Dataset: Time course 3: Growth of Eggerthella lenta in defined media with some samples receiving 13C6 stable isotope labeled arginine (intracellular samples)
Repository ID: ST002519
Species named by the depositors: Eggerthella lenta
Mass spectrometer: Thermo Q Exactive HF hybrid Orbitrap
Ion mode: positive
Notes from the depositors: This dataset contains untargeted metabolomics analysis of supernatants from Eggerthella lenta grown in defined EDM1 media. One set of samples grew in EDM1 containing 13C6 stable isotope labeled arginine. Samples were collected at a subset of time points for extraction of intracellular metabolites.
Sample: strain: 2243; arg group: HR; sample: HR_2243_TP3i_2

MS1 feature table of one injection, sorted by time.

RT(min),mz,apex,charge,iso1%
4.73,244.8672,9.1e4,-,-
4.74,87.0918,6.8e5,-,-
4.74,114.0663,5.0e5,-,-
4.74,433.8197,2.9e5,-,-
4.74,182.9930,1.9e5,-,-
4.74,246.2430,1.2e5,-,-
4.74,184.9895,1.1e5,-,-
4.74,157.1702,9.8e4,-,-
4.74,134.0814,7.8e4,-,-
4.74,194.1593,4.4e4,-,-
4.74,168.9198,4.4e4,-,-
4.74,133.9601,4.3e4,-,-
4.75,285.8939,5.5e5,-,-
4.75,326.9205,2.8e5,-,-
4.75,286.8921,2.7e5,-,-
4.75,359.8190,2.4e5,-,-
4.75,143.9629,1.6e5,-,-
4.75,96.9611,1.5e5,-,-
4.75,364.7979,1.2e5,-,-
4.75,354.9325,1.2e5,-,-
4.75,182.9980,1.1e5,-,-
4.75,182.9398,8.5e4,-,-
4.75,196.1191,7.9e4,-,-
4.75,407.8239,7.1e4,-,-
4.75,419.7751,6.7e4,-,-
4.75,357.8240,6.5e4,-,-
4.75,111.9846,6.3e4,-,-
4.75,145.9796,6.1e4,-,-
4.76,322.2860,6.1e4,-,-
4.77,110.0202,6.4e5,-,-
4.77,114.9643,1.0e5,-,-
4.77,209.9460,7.6e4,-,-
4.77,140.9669,7.3e4,-,-
4.77,106.0500,4.7e4,-,-
4.77,90.0915,4.6e4,-,-
4.77,179.0644,4.3e4,-,-
4.78,60.0576,8.2e4,-,-
4.78,144.9888,5.5e4,-,-
4.79,100.9569,9.8e4,-,-
4.79,214.0534,5.5e4,-,-
4.80,200.0745,6.4e4,-,-
4.81,99.0138,1.0e5,-,-
4.81,141.9909,8.6e4,-,-
4.81,149.1302,7.7e4,-,-
4.81,389.2544,7.4e4,-,-
4.81,214.1314,6.4e4,-,-
4.81,78.0423,6.0e4,-,-
4.81,112.9670,4.9e4,-,-
4.82,87.0918,7.1e5,-,-
4.82,141.9835,3.2e5,-,-
4.82,92.0371,2.9e5,-,-
4.82,167.0933,1.7e5,-,-
4.82,169.9775,1.2e5,-,-
4.82,314.8502,9.4e4,-,-
4.82,141.9291,5.6e4,-,-
4.82,196.1214,5.4e4,-,-
4.82,227.2198,5.0e4,-,-
4.82,336.8032,4.7e4,-,-
4.82,313.9291,4.6e4,-,-
4.83,327.9187,1.2e5,-,-
4.83,160.1084,8.8e4,-,-
4.83,137.0460,8.4e4,-,-
4.83,214.0604,7.5e4,-,-
4.84,104.0708,1.6e5,-,-
4.84,165.1251,1.2e5,-,-
4.84,437.7966,4.7e4,-,-
4.84,117.1388,4.6e4,-,-
4.84,214.0673,2.1e5,-,-
4.84,214.2112,4.4e4,-,-
4.85,270.1115,1.6e5,-,-
4.85,116.1435,1.3e5,-,-
4.85,271.1147,5.9e4,-,-
4.85,184.1814,4.7e4,-,-
4.86,125.1075,5.4e5,-,-
4.86,269.1080,3.7e5,-,-
4.86,112.9560,2.3e5,-,-
4.86,218.2121,2.1e5,-,-
4.86,196.1783,1.8e5,-,-
4.86,215.1044,9.9e4,-,-
4.86,196.1560,9.7e4,-,-
4.86,198.1958,8.6e4,-,-
4.86,183.0013,7.0e4,-,-
4.86,60.0575,6.6e4,-,-
4.86,144.9571,6.3e4,-,-
4.86,97.9729,5.9e4,-,-
4.86,64.0160,4.6e4,-,-
4.86,110.0603,4.3e4,-,-
4.86,583.8792,4.3e4,-,-
4.87,111.9685,2.6e5,-,-
4.87,96.9720,2.2e5,-,-
4.87,217.0981,7.5e4,-,-
4.87,216.1600,4.6e4,-,-
4.87,316.7975,4.5e4,-,-
4.89,214.0293,2.3e5,-,-
4.89,348.2385,1.6e5,-,-
4.89,214.0568,8.4e4,-,-
4.89,505.7495,5.9e4,-,-
4.89,562.8462,5.8e4,-,-
4.89,146.0966,5.7e4,-,-
4.89,71.9711,5.0e4,-,-
